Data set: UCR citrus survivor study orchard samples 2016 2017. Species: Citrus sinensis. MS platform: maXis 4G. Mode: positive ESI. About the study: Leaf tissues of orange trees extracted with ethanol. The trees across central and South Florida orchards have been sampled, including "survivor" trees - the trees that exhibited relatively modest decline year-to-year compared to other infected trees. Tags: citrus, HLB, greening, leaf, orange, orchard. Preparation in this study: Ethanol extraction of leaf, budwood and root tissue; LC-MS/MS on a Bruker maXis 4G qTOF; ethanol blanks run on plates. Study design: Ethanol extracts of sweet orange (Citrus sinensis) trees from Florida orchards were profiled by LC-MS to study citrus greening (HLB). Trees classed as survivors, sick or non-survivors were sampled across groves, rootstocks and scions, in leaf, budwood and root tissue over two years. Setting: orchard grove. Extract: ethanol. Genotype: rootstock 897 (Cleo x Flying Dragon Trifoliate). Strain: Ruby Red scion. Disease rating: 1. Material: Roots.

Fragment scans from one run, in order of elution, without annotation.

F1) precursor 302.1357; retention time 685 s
- mass=302.136;height=100
- mass=209.905;height=12
- mass=162.904;height=12
- mass=139.990;height=10
- mass=233.915;height=10
- mass=258.911;height=10
- mass=146.992;height=8
- mass=174.027;height=8
- mass=219.985;height=6
- mass=226.191;height=6
- mass=286.149;height=6
- mass=285.821;height=6

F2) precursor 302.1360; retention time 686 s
- mass=302.135;height=100
- mass=162.905;height=11
- mass=261.039;height=10
- mass=141.092;height=8
- mass=212.038;height=8
- mass=287.071;height=8
- mass=284.809;height=6
- mass=251.913;height=6
- mass=135.114;height=5
- mass=239.884;height=5
- mass=139.991;height=5
- mass=236.889;height=5
- mass=176.043;height=4

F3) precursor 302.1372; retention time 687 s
- mass=302.135;height=100
- mass=258.872;height=12
- mass=230.894;height=11
- mass=228.949;height=10
- mass=109.099;height=9
- mass=219.912;height=9
- mass=84.005;height=9
- mass=184.893;height=9
- mass=244.857;height=9
- mass=255.912;height=9
- mass=162.903;height=8
- mass=233.895;height=8
- mass=113.060;height=8
- mass=115.959;height=7

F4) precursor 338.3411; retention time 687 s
- mass=338.343;height=100
- mass=111.115;height=24
- mass=114.089;height=20
- mass=83.085;height=15
- mass=190.900;height=14
- mass=125.127;height=13
- mass=139.115;height=12
- mass=184.168;height=12
- mass=297.152;height=11
- mass=135.117;height=10
- mass=218.899;height=10
- mass=308.898;height=10
- mass=238.247;height=10
- mass=265.262;height=9

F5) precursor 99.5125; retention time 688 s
- mass=97.009;height=100
- mass=88.004;height=39
- mass=92.949;height=10

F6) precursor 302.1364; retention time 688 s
- mass=302.134;height=100
- mass=235.894;height=17
- mass=163.044;height=13
- mass=237.891;height=12
- mass=145.042;height=12
- mass=109.097;height=10
- mass=159.074;height=10
- mass=234.852;height=10
- mass=182.088;height=9
- mass=239.890;height=9
- mass=279.973;height=8
- mass=211.128;height=7
- mass=185.875;height=6
- mass=211.238;height=6

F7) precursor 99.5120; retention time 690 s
- mass=97.010;height=100
- mass=98.009;height=97
- mass=88.002;height=57
- mass=88.999;height=47
- mass=92.943;height=33
- mass=97.098;height=16

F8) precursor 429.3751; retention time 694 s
- mass=429.372;height=100
- mass=411.371;height=12
- mass=95.086;height=9
- mass=331.301;height=6
- mass=173.097;height=6
- mass=336.232;height=6
- mass=137.134;height=6
- mass=395.753;height=6
- mass=412.361;height=5
- mass=219.141;height=5
- mass=125.061;height=5
- mass=394.757;height=5
- mass=171.112;height=5
- mass=381.801;height=5

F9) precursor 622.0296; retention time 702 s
- mass=622.027;height=100
- mass=540.013;height=12
- mass=247.937;height=5
- mass=542.333;height=4
- mass=190.907;height=4
- mass=267.949;height=4
- mass=413.986;height=4
- mass=352.941;height=4
- mass=523.370;height=4
- mass=226.933;height=4
- mass=331.949;height=3
- mass=393.974;height=3
- mass=619.410;height=3
- mass=125.988;height=3

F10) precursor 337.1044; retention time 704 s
- mass=337.104;height=100
- mass=288.878;height=2
- mass=335.258;height=2
- mass=97.101;height=2
- mass=321.309;height=1
- mass=335.213;height=1
- mass=311.881;height=1
- mass=193.167;height=1
- mass=321.140;height=1
- mass=251.235;height=1
- mass=289.356;height=1
- mass=309.905;height=1
- mass=312.908;height=1
- mass=329.881;height=1

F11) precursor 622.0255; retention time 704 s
- mass=622.028;height=100
- mass=539.997;height=13
- mass=267.070;height=6
- mass=321.232;height=5
- mass=211.168;height=4
- mass=157.111;height=4
- mass=238.972;height=4
- mass=269.937;height=4
- mass=302.830;height=4
- mass=207.959;height=4
- mass=458.395;height=4
- mass=144.073;height=4
- mass=558.020;height=4
- mass=231.127;height=3

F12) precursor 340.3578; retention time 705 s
- mass=340.357;height=100
- mass=338.342;height=24
- mass=88.076;height=7
- mass=338.388;height=4
- mass=203.230;height=3
- mass=310.068;height=3
- mass=97.101;height=3
- mass=282.141;height=3
- mass=162.907;height=3
- mass=184.880;height=2
- mass=243.043;height=2
- mass=284.058;height=2
- mass=293.837;height=2
- mass=296.314;height=2
